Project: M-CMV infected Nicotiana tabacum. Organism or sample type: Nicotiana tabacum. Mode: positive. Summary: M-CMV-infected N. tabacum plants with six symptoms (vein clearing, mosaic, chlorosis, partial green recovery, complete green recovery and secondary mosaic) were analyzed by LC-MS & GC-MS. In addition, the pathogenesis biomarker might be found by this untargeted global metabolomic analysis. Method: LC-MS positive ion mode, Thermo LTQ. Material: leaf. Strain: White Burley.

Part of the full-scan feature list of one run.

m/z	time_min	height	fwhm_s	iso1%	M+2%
270.2	3.76	2.4e4	3	-	-
401.5	3.76	2.4e4	2	31	-
215.1	3.76	1.3e4	11	-	-
545.5	3.76	1.3e4	3	49	-
243.1	3.76	1.3e4	3	-	-
239.1	3.77	4.4e4	2	-	-
544.4	3.77	1.8e4	2	-	-
520.5	3.77	1.6e4	4	-	-
799.6	3.77	1.2e4	4	48	-
839.2	3.78	1.7e4	3	66	-
80.2	3.78	1.7e4	16	-	-
326.0	3.78	1.2e4	4	-	-
252.1	3.78	1.2e4	4	-	-
236.1	3.79	5.5e4	3	26	-
345.5	3.79	2.0e4	5	-	-
91.0	3.79	6.5e4	72	-	-
119.0	3.79	2.8e4	23	-	-
362.2	3.79	2.4e4	2	-	-
348.3	3.79	1.4e4	3	-	-
264.2	3.79	1.2e4	4	-	-
86.4	3.80	4.3e4	7	-	-
493.5	3.80	3.2e4	2	50	-
226.2	3.80	2.4e4	3	-	-
285.3	3.80	1.8e4	3	-	-
269.3	3.80	1.8e4	3	-	-
404.4	3.80	1.2e4	7	-	-
416.5	3.80	1.2e4	2	-	-
373.3	3.80	1.1e4	3	-	-
492.5	3.81	5.3e4	3	-	-
296.0	3.81	5.2e4	6	-	-
225.1	3.81	4.9e4	3	-	-
158.1	3.81	1.8e4	10	-	-
461.9	3.81	1.3e4	7	-	-
474.4	3.81	1.2e4	4	-	-
446.3	3.81	1.2e4	4	-	-
321.2	3.82	7.0e4	2	23	-
504.6	3.82	1.1e4	2	-	-
183.0	3.82	5.0e4	3	-	-
300.1	3.82	4.7e4	2	-	-
315.4	3.82	2.1e4	3	-	-
423.4	3.82	2.1e4	2	-	-
458.4	3.82	1.3e4	2	45	-
503.9	3.82	1.2e4	5	-	-
313.0	3.83	3.3e4	3	29	-
283.3	3.83	2.9e4	2	-	-
298.0	3.83	2.4e4	2	-	-
533.9	3.83	2.3e4	3	-	-
430.1	3.83	1.7e4	2	-	-
431.1	3.83	1.6e4	2	36	-
284.2	3.83	1.3e4	3	-	-
149.1	3.84	6.0e4	3	-	-
489.5	3.84	1.5e4	2	-	-
312.2	3.84	1.3e4	4	-	-
371.2	3.84	1.6e4	4	-	-
258.1	3.85	2.9e4	2	-	-
188.1	3.85	2.7e4	18	-	-
345.3	3.85	2.4e4	4	-	-
346.3	3.85	1.5e4	2	-	-
377.1	3.86	5.2e4	2	-	-
376.1	3.86	4.7e4	2	-	-
383.4	3.86	3.1e4	2	39	24
359.4	3.86	2.0e4	2	-	-
382.4	3.86	1.8e4	2	-	-
361.3	3.86	1.8e4	3	-	-
260.1	3.86	1.4e4	3	-	-
406.2	3.86	1.2e4	3	-	-
381.2	3.86	1.2e4	2	-	-
92.2	3.87	4.4e4	17	-	-
259.2	3.87	3.7e4	2	-	-
319.2	3.87	1.8e4	2	-	-
263.3	3.87	1.2e4	6	-	-
388.1	3.87	4.2e4	2	-	-
393.3	3.87	2.9e4	2	-	-
445.2	3.87	2.4e4	3	-	-
186.1	3.88	4.8e4	33	-	-
218.0	3.88	4.4e4	4	-	-
666.3	3.88	2.0e4	2	-	-
387.5	3.88	1.6e4	3	-	-
398.4	3.88	1.2e4	2	-	-
223.2	3.89	2.6e4	4	-	-
397.3	3.89	2.5e4	2	-	-
821.2	3.89	1.7e4	2	-	-
446.2	3.89	1.2e4	3	-	-
396.3	3.89	1.1e4	3	-	-
313.3	3.90	3.5e4	2	-	-
823.3	3.90	2.5e4	1	26	-
314.3	3.90	2.0e4	2	-	-
456.5	3.90	1.3e4	3	-	-
687.2	3.90	1.1e4	4	-	-
479.4	3.90	6.9e4	2	32	11
390.4	3.90	3.9e4	3	-	-
472.4	3.90	2.6e4	3	-	-
388.4	3.90	1.2e4	2	-	-
373.1	3.91	5.8e4	2	32	-
389.4	3.91	5.5e4	2	-	-
395.3	3.91	3.5e4	3	-	-
473.5	3.91	3.5e4	3	-	-
619.9	3.91	1.7e4	3	51	-
510.1	3.91	1.3e4	5	-	-
510.5	3.92	2.1e4	3	-	-
483.0	3.92	1.1e4	4	-	-
171.1	3.92	5.9e4	2	-	-
232.2	3.92	2.4e4	6	-	-
467.3	3.92	2.3e4	2	-	-
468.1	3.92	2.2e4	2	-	-
103.0	3.92	1.7e4	67	-	-
511.0	3.92	1.6e4	3	-	-
386.5	3.92	1.2e4	3	-	-
193.2	3.93	2.4e4	4	-	-
476.4	3.94	3.7e4	2	-	-
477.4	3.94	2.8e4	2	45	-
363.1	3.94	1.9e4	3	-	-
414.2	3.94	1.6e4	3	-	-
519.3	3.94	1.2e4	5	-	-
362.2	3.94	3.0e4	3	-	-
352.1	3.95	2.2e4	2	-	-
293.4	3.95	2.2e4	2	-	-
231.4	3.95	1.6e4	8	-	-
297.1	3.95	1.3e4	17	-	-
211.1	3.96	4.3e4	4	-	-
355.3	3.96	3.4e4	2	-	-
356.3	3.96	2.9e4	2	-	-
189.1	3.96	2.8e4	8	-	-
317.3	3.96	2.8e4	5	-	-
333.3	3.96	2.5e4	2	-	-
361.4	3.96	1.7e4	4	-	-
357.4	3.96	1.5e4	4	-	-
350.3	3.96	1.4e4	2	-	-
339.3	3.96	1.3e4	3	-	-
440.5	3.96	1.3e4	6	-	-
310.2	3.96	1.2e4	6	-	-
334.3	3.96	1.1e4	3	-	-
238.2	3.97	3.0e4	2	-	-
358.3	3.97	1.2e4	2	-	-
288.0	3.97	1.6e4	7	-	-
489.5	3.97	1.4e4	4	-	-
524.6	3.97	1.2e4	6	-	-
218.1	3.98	4.1e4	3	-	-
219.1	3.98	2.4e4	3	-	-
446.3	3.98	1.6e4	3	-	-
307.3	3.98	1.3e4	6	-	-
627.2	3.99	6.1e4	2	36	18
326.3	3.99	4.6e4	2	29	-
519.0	3.99	2.1e4	4	-	-
520.1	3.99	1.5e4	2	-	-
496.7	3.99	1.4e4	3	-	-
528.3	3.99	1.4e4	3	-	-
404.2	3.99	1.4e4	2	-	-
386.2	3.99	1.2e4	2	-	-
603.1	4.00	5.4e4	2	-	-
624.1	4.00	3.6e4	2	-	-
602.4	4.00	3.5e4	3	-	-
401.2	4.00	1.9e4	3	-	-
402.3	4.00	1.7e4	2	-	-
393.2	4.00	1.5e4	2	-	-
386.5	4.00	1.3e4	3	-	-
300.3	4.00	5.8e4	3	-	-
323.4	4.00	2.8e4	3	-	-
410.1	4.00	2.1e4	3	-	-
401.5	4.00	1.8e4	4	-	-
473.5	4.00	1.5e4	6	-	-
526.7	4.00	1.5e4	3	-	-
522.5	4.00	1.5e4	2	-	-
504.8	4.00	1.4e4	3	-	-
289.2	4.00	1.4e4	6	-	-
496.4	4.00	1.2e4	3	-	-
299.3	4.00	1.2e4	2	-	-
390.5	4.01	1.4e4	3	-	-
403.2	4.01	1.1e4	3	-	-
290.0	4.02	2.8e4	2	-	-
430.9	4.02	2.4e4	2	-	-
511.5	4.02	1.5e4	5	-	-
366.4	4.02	1.5e4	3	-	-
408.2	4.02	1.3e4	3	-	-
338.3	4.02	1.3e4	7	-	-
314.3	4.02	1.2e4	14	-	-
409.2	4.02	1.2e4	4	-	-
287.0	4.02	4.9e4	4	-	-
226.3	4.02	2.9e4	3	-	-
133.0	4.02	2.6e4	60	-	-
313.2	4.02	1.6e4	3	-	-
248.2	4.02	1.3e4	3	-	-
225.2	4.03	5.8e4	2	-	-
282.2	4.03	4.3e4	2	-	-
247.2	4.03	3.6e4	2	-	-
346.1	4.03	3.4e4	2	-	-
308.3	4.03	2.0e4	3	-	-
469.5	4.03	1.7e4	3	-	-
246.2	4.05	4.2e4	4	-	-
230.2	4.05	1.4e4	6	-	-
459.2	4.05	4.2e4	2	28	-
481.4	4.05	4.1e4	2	-	-
476.0	4.05	3.3e4	1	-	-
147.0	4.05	2.8e4	57	-	-
475.2	4.05	2.0e4	3	-	-
251.2	4.05	1.7e4	2	-	-
414.5	4.05	1.6e4	2	-	-
380.2	4.05	1.2e4	2	-	-
523.4	4.06	2.4e4	2	-	-
524.4	4.06	2.1e4	2	-	-
245.4	4.06	2.1e4	3	-	-
525.4	4.06	1.7e4	4	-	-
286.3	4.06	1.6e4	5	-	-
368.3	4.06	1.3e4	5	-	-
394.4	4.06	1.2e4	7	-	-
845.6	4.06	1.2e4	3	60	-
622.1	4.06	1.2e4	3	45	-
823.3	4.07	4.5e4	2	41	-
318.2	4.07	2.3e4	2	-	-
339.2	4.07	1.7e4	2	-	-
534.3	4.07	1.3e4	4	-	-
441.1	4.07	1.2e4	8	-	-
192.1	4.08	3.0e4	3	-	-
317.2	4.08	2.0e4	2	-	-
373.3	4.08	1.3e4	3	-	-
340.3	4.08	1.1e4	4	-	-
308.1	4.08	2.4e4	2	-	-
328.2	4.08	1.2e4	6	-	-
392.3	4.09	3.1e4	2	-	-
282.1	4.09	1.6e4	2	-	-
179.2	4.10	2.2e4	15	-	-
100.0	4.10	1.3e4	35	-	-
294.4	4.11	4.5e4	2	-	-
821.4	4.11	3.4e4	1	78	-
404.4	4.11	2.7e4	3	-	-
249.1	4.11	2.0e4	3	-	-
269.1	4.11	1.4e4	3	-	-
244.0	4.12	5.4e4	2	-	-
821.0	4.12	3.3e4	3	80	-
838.1	4.12	3.0e4	2	33	-
268.1	4.12	2.6e4	2	-	-
843.4	4.12	2.1e4	2	52	-
146.1	4.12	2.0e4	34	-	-
298.3	4.13	3.9e4	2	-	-
299.3	4.13	2.6e4	2	-	-
233.2	4.14	2.1e4	11	-	-
440.6	4.14	1.1e4	5	-	-
232.0	4.14	2.2e4	25	-	-
451.3	4.14	1.4e4	4	-	-
363.2	4.15	1.7e4	2	-	-
85.1	4.16	3.1e4	60	-	-
492.3	4.16	1.3e4	3	-	-
209.1	4.17	5.4e4	2	-	-
86.3	4.17	4.8e4	4	-	-
293.5	4.17	4.4e4	3	-	-
520.1	4.17	2.2e4	3	-	-
309.3	4.17	1.8e4	12	-	-
519.5	4.17	1.5e4	4	-	-
525.5	4.17	1.4e4	4	-	-
299.2	4.18	4.9e4	2	-	-
241.2	4.18	3.8e4	3	-	-
483.3	4.18	3.7e4	3	31	12
276.9	4.18	3.0e4	2	-	-
552.6	4.18	3.0e4	2	-	-
389.4	4.18	2.4e4	3	-	-
353.3	4.19	3.5e4	2	34	-
643.1	4.19	2.0e4	3	-	-
242.1	4.19	1.4e4	11	-	-
643.8	4.19	2.5e4	2	14	-
556.2	4.19	2.4e4	3	15	-
641.5	4.19	1.6e4	3	-	-
82.3	4.19	1.4e4	4	-	-
606.1	4.19	1.4e4	2	42	-
474.5	4.19	1.3e4	2	-	-
893.1	4.19	1.2e4	3	-	-
363.2	4.20	2.4e4	3	-	-
555.4	4.20	2.3e4	3	49	15
482.5	4.20	1.6e4	5	-	-
286.6	4.21	3.0e4	2	-	-
536.1	4.21	2.2e4	3	-	-
361.2	4.21	1.7e4	4	-	-
407.3	4.22	4.0e4	2	38	-
402.1	4.22	3.9e4	2	-	-
341.6	4.22	3.7e4	3	-	-
226.1	4.22	3.4e4	2	-	-
218.1	4.22	3.0e4	2	-	-
406.4	4.22	2.6e4	2	-	-
357.2	4.22	2.2e4	2	-	-
254.1	4.22	2.0e4	4	-	-
489.9	4.22	1.9e4	3	-	-
240.1	4.22	1.7e4	3	-	-
535.5	4.22	1.6e4	3	-	-
879.4	4.22	1.3e4	3	70	-
356.3	4.22	1.2e4	3	-	-
488.1	4.22	1.2e4	2	-	-
405.5	4.23	5.3e4	2	-	-
194.2	4.23	5.1e4	3	-	-
356.6	4.23	1.6e4	3	-	-
523.3	4.23	1.5e4	4	-	-
255.1	4.23	1.5e4	5	-	-
494.6	4.23	1.4e4	3	-	-
282.1	4.23	1.4e4	3	-	-
404.4	4.23	1.3e4	2	-	-
399.4	4.23	1.2e4	3	-	-
410.4	4.23	1.1e4	3	-	-
522.3	4.24	2.7e4	3	-	-
250.1	4.24	2.3e4	2	-	-
491.0	4.24	1.4e4	3	-	-
276.0	4.24	1.4e4	3	-	-
274.0	4.24	2.2e4	2	-	-
389.3	4.24	1.9e4	2	-	-
257.1	4.24	1.9e4	2	-	-
259.1	4.24	1.2e4	3	-	-
309.2	4.25	2.8e4	3	-	-
432.4	4.25	1.7e4	2	-	-
233.1	4.25	1.6e4	17	-	-
376.3	4.25	1.1e4	3	-	-
238.2	4.26	4.4e4	2	-	-
260.1	4.26	1.9e4	2	-	-
375.3	4.26	1.6e4	3	-	-
362.2	4.26	1.6e4	8	-	-
338.2	4.27	1.2e4	2	-	-
346.3	4.28	2.3e4	2	-	-
347.3	4.28	1.7e4	2	-	-
433.4	4.29	4.2e4	2	28	14
298.2	4.29	2.8e4	3	-	-
268.1	4.29	2.0e4	4	-	-
223.1	4.29	2.0e4	3	-	-
645.5	4.29	1.5e4	3	48	-
177.1	4.29	1.4e4	15	-	-
954.4	4.29	1.4e4	2	-	-
464.2	4.29	1.3e4	6	-	-
641.2	4.29	1.2e4	3	-	-
315.2	4.29	3.0e4	2	-	-
316.2	4.29	2.3e4	2	-	-
317.4	4.29	1.4e4	7	-	-
125.0	4.30	1.8e4	15	-	-
294.2	4.30	1.7e4	3	-	-
318.2	4.31	3.0e4	2	-	-
518.3	4.31	1.2e4	2	-	-
519.2	4.31	1.2e4	3	-	-
405.3	4.33	3.5e4	2	-	-
226.0	4.33	3.3e4	2	-	-
390.1	4.33	2.8e4	1	-	-
404.3	4.33	2.0e4	2	-	-
406.3	4.33	1.8e4	2	-	-
525.5	4.33	1.8e4	2	-	-
520.2	4.33	1.7e4	2	41	-
440.8	4.33	1.2e4	4	-	-
488.1	4.34	5.4e4	2	24	-
493.3	4.34	3.3e4	3	51	-
300.2	4.34	3.3e4	3	-	-
315.3	4.34	2.3e4	2	-	-
376.0	4.34	2.1e4	3	-	-
389.2	4.34	1.4e4	2	-	-
388.2	4.34	1.4e4	2	-	-
243.3	4.34	1.3e4	2	-	-
337.3	4.34	1.3e4	3	-	-
286.4	4.34	3.8e4	3	-	-
358.4	4.34	3.0e4	4	-	-
104.0	4.34	2.7e4	129	-	-
381.3	4.34	2.5e4	2	-	-
285.3	4.34	1.3e4	5	-	-
244.2	4.34	1.3e4	6	-	-
385.3	4.34	1.3e4	2	-	-
382.4	4.34	1.2e4	3	-	-
190.1	4.35	3.4e4	8	-	-
295.2	4.35	2.8e4	8	-	-
331.3	4.35	2.5e4	2	-	-
508.6	4.35	1.5e4	2	-	-
284.3	4.35	1.2e4	3	-	-
245.2	4.35	1.2e4	7	-	-
357.3	4.36	4.4e4	2	-	-
352.1	4.36	3.8e4	2	-	-
303.4	4.36	3.2e4	6	-	-
330.3	4.36	2.8e4	2	-	-
353.3	4.36	1.6e4	3	-	-
323.3	4.36	1.4e4	5	-	-
334.5	4.36	3.2e4	2	26	-
377.2	4.36	1.7e4	4	-	-
904.2	4.36	1.5e4	2	-	-
189.1	4.37	2.5e4	14	-	-
117.0	4.37	1.8e4	15	-	-
422.3	4.37	1.2e4	2	-	-
206.0	4.38	3.8e4	3	-	-
378.3	4.38	1.5e4	2	-	-
371.4	4.38	1.4e4	6	-	-
855.9	4.38	1.4e4	2	-	-
202.1	4.39	6.4e4	3	-	-
483.2	4.39	1.4e4	11	-	-
860.0	4.39	1.4e4	4	-	-
492.4	4.40	1.9e4	2	-	-
428.3	4.40	1.7e4	2	-	-
295.9	4.42	4.4e4	4	-	-
319.2	4.42	2.5e4	2	-	-
324.3	4.42	2.5e4	2	-	-
318.3	4.42	2.1e4	2	-	-
320.2	4.42	1.9e4	2	-	-
385.4	4.42	1.3e4	4	-	-
86.4	4.43	5.5e4	8	-	-
262.2	4.43	1.9e4	2	-	-
155.1	4.43	1.6e4	57	-	-
482.6	4.43	1.3e4	4	-	-
160.9	4.44	6.8e4	6	-	-
807.4	4.45	4.0e4	3	46	20
967.4	4.45	1.9e4	3	44	-
829.5	4.45	1.5e4	2	57	-
358.4	4.46	2.1e4	2	-	-
374.2	4.46	3.4e4	3	-	-
379.3	4.46	1.4e4	3	-	-
